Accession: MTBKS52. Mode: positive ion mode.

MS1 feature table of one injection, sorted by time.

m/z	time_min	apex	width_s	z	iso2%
288.630	11.31	5.1e0	4	-	-
139.037	11.31	3.0e0	6	-	-
488.254	11.31	2.9e1	3	-	-
128.949	11.31	1.6e1	3	-	-
261.225	11.31	1.1e1	8	-	-
467.119	11.31	8.1e0	4	-	-
117.934	11.31	3.0e0	4	-	-
307.197	11.31	2.0e0	3	-	-
508.295	11.32	8.1e0	5	-	-
507.274	11.33	2.4e1	6	-	-
633.218	11.33	1.9e1	3	-	-
471.128	11.33	1.0e1	5	-	-
139.992	11.35	3.2e1	6	-	-
158.007	11.35	1.4e1	4	-	-
165.986	11.35	1.0e1	4	-	-
102.011	11.36	4.1e0	2	-	-
130.008	11.36	3.0e0	3	-	-
113.017	11.37	1.9e1	9	-	-
142.992	11.37	8.6e0	4	-	-
470.260	11.37	1.8e1	5	-	-
110.520	11.37	4.1e0	7	-	-
529.264	11.38	1.0e1	7	-	-
117.958	11.38	9.1e0	4	-	-
660.133	11.38	2.0e0	4	-	-
115.966	11.41	2.3e1	4	-	-
634.188	11.41	9.6e0	4	-	-
114.014	11.42	7.1e0	3	-	-
101.510	11.42	5.1e0	6	-	-
139.992	11.42	3.5e1	13	-	-
412.210	11.42	1.4e1	6	-	-
632.216	11.42	1.0e1	6	-	-
243.886	11.42	6.1e0	5	-	-
633.216	11.43	1.8e1	4	-	-
241.892	11.43	1.7e1	4	-	-
182.980	11.43	1.5e1	5	-	-
288.641	11.44	1.0e1	7	-	-
113.016	11.46	1.4e1	3	-	-
482.329	11.46	6.1e0	5	-	-
558.171	11.47	1.0e1	7	-	-
158.005	11.47	1.0e1	3	-	-
532.371	11.49	1.3e1	7	-	-
159.967	11.49	9.1e0	4	-	-
334.252	11.49	8.1e0	7	-	-
112.964	11.49	6.1e0	4	-	-
262.222	11.49	5.1e0	5	-	-
115.969	11.51	2.4e1	17	-	-
143.964	11.51	2.3e1	10	-	-
537.317	11.52	2.7e1	7	-	-
112.521	11.52	1.9e1	11	-	-
100.011	11.52	6.9e0	5	-	-
261.229	11.53	2.4e1	5	-	-
213.890	11.53	4.1e0	5	-	-
337.281	11.54	3.3e1	10	-	-
158.008	11.54	8.9e0	5	-	-
538.302	11.54	7.1e0	7	-	-
114.016	11.54	7.1e0	3	-	-
130.970	11.55	2.7e1	3	-	-
156.966	11.55	7.9e0	3	-	-
469.259	11.56	2.0e1	4	-	-
241.889	11.56	1.6e1	9	-	-
470.240	11.56	6.1e0	5	-	-
213.911	11.56	3.0e0	5	-	-
336.270	11.57	1.7e1	5	-	-
112.958	11.57	1.3e1	3	-	-
253.902	11.57	2.0e0	5	-	-
619.273	11.58	7.1e0	5	-	-
303.894	11.58	5.1e0	6	-	-
145.929	11.59	8.5e0	5	-	-
287.627	11.59	7.1e0	5	-	-
104.111	11.59	2.0e0	4	-	-
333.249	11.59	3.0e1	5	-	-
532.356	11.59	8.1e0	4	-	-
102.017	11.60	4.1e0	5	-	-
247.065	11.60	3.0e0	4	-	-
413.237	11.60	3.0e0	2	-	-
539.294	11.60	3.0e0	5	-	-
143.961	11.61	2.2e1	4	-	-
145.963	11.62	1.2e1	5	-	-
100.015	11.62	9.1e0	7	-	-
112.518	11.63	1.3e1	4	-	-
101.513	11.63	5.1e0	5	-	-
240.100	11.63	4.1e0	5	-	-
254.070	11.64	3.0e0	6	-	-
186.965	11.64	3.5e1	3	-	-
597.301	11.64	1.7e1	3	-	-
336.263	11.64	1.5e1	5	-	-
201.008	11.64	5.6e0	3	-	-
102.033	11.64	5.1e0	4	-	-
108.025	11.64	3.0e0	4	-	-
124.956	11.65	6.4e0	2	-	-
542.338	11.66	5.1e0	4	-	-
560.201	11.67	9.1e0	4	-	-
142.997	11.67	9.0e0	4	-	-
101.073	11.68	9.1e0	3	-	-
149.031	11.68	4.1e0	5	-	-
184.991	11.69	2.3e1	4	-	-
115.970	11.69	2.2e1	10	-	-
101.508	11.69	5.1e0	4	-	-
259.885	11.69	3.0e0	3	-	-
186.959	11.69	2.6e1	4	-	-
167.982	11.69	4.1e0	4	-	-
473.142	11.69	3.0e0	2	-	-
337.289	11.70	2.7e1	6	-	-
130.972	11.70	2.2e1	6	-	-
125.972	11.70	8.1e0	6	-	-
353.277	11.71	3.3e1	3	-	-
112.520	11.71	1.8e1	4	-	-
101.008	11.71	1.0e1	6	-	-
172.001	11.71	4.1e0	6	-	-
273.176	11.71	4.1e0	4	-	-
478.311	11.72	1.1e1	3	-	-
532.357	11.72	8.1e0	5	-	-
139.025	11.72	5.1e0	4	-	-
113.967	11.73	3.8e1	20	-	-
113.019	11.73	1.9e1	7	-	-
114.020	11.73	6.1e0	5	-	-
199.981	11.73	3.2e0	5	-	-
100.016	11.74	1.2e1	5	-	-
102.511	11.74	4.1e0	7	-	-
204.979	11.74	3.0e0	5	-	-
174.964	11.74	2.0e0	5	-	-
179.002	11.75	7.1e0	7	-	-
490.288	11.75	8.1e0	4	-	-
130.968	11.76	1.8e1	17	-	-
171.995	11.76	6.1e0	9	-	-
111.720	11.76	2.0e0	6	-	-
186.966	11.77	3.6e1	5	-	-
101.074	11.77	8.0e0	5	-	-
140.997	11.78	1.9e1	11	-	-
130.012	11.78	9.1e0	9	-	-
555.176	11.78	4.1e0	4	-	-
111.987	11.79	1.1e1	6	-	-
100.012	11.80	9.1e0	4	-	-
235.162	11.80	3.0e0	3	-	-
144.989	11.80	9.1e0	5	-	-
155.000	11.81	1.2e1	6	-	-
111.770	11.81	3.0e0	3	-	-
660.496	11.81	3.0e0	5	-	-
522.284	11.82	2.5e1	11	-	-
113.519	11.82	4.1e0	4	-	-
253.908	11.82	2.0e0	3	-	-
113.016	11.83	2.2e1	24	-	-
523.278	11.83	1.0e1	6	-	-
139.989	11.84	3.2e1	7	-	-
115.969	11.84	2.8e1	11	-	-
241.891	11.84	1.8e1	6	-	-
114.014	11.85	7.1e0	2	-	-
154.993	11.86	1.8e1	5	-	-
117.965	11.86	8.1e0	5	-	-
125.974	11.86	7.1e0	5	-	-
128.956	11.87	2.6e1	11	-	-
391.307	11.87	3.0e0	4	-	-
159.972	11.88	1.0e1	8	-	-
154.967	11.88	8.9e0	3	-	-
184.989	11.89	3.8e1	17	-	-
158.013	11.89	8.1e0	4	-	-
165.987	11.90	1.4e1	5	-	-
101.072	11.90	9.1e0	3	-	-
533.380	11.90	9.1e0	4	1	-
144.992	11.90	5.1e0	4	-	-
358.258	11.90	4.1e0	2	-	-
111.523	11.91	3.2e1	55	-	-
113.020	11.91	2.1e1	6	-	-
241.895	11.91	1.8e1	4	-	-
111.985	11.91	1.4e1	6	-	-
272.889	11.91	2.0e0	5	-	-
101.013	11.91	6.1e0	6	-	-
484.397	11.92	3.9e1	8	-	-
322.304	11.93	1.6e1	4	-	-
186.965	11.94	2.8e1	6	-	-
112.966	11.94	7.7e0	4	-	-
410.359	11.95	3.6e1	12	-	-
396.346	11.95	3.1e1	7	-	-
454.379	11.95	2.8e1	4	-	-
112.521	11.95	2.4e1	11	-	-
101.010	11.95	6.1e0	7	-	-
469.379	11.95	4.1e0	4	-	-
445.330	11.96	3.2e1	3	-	-
483.262	11.96	3.0e0	2	-	-
402.289	11.97	1.4e1	5	-	-
145.963	11.97	1.4e1	4	-	-
358.267	11.97	1.2e1	3	-	-
185.989	11.97	4.1e0	4	-	-
306.876	11.97	3.0e0	5	-	-
366.333	11.97	3.8e1	10	-	-
151.955	11.97	5.1e0	3	-	-
579.294	11.98	1.8e1	4	-	-
114.976	11.98	5.1e0	3	-	-
108.958	11.98	3.0e0	3	-	-
410.353	11.99	3.4e1	12	-	-
128.951	11.99	2.5e1	3	-	-
358.274	11.99	1.3e1	4	-	-
597.329	11.99	1.0e1	4	-	-
101.076	11.99	1.0e1	6	-	-
130.010	11.99	5.1e0	7	-	-
149.955	12.00	8.1e0	4	-	-
621.450	12.00	3.0e0	5	-	-
161.971	12.00	3.0e0	5	-	-
141.959	12.02	3.7e1	4	-	-
165.991	12.02	1.7e1	4	-	-
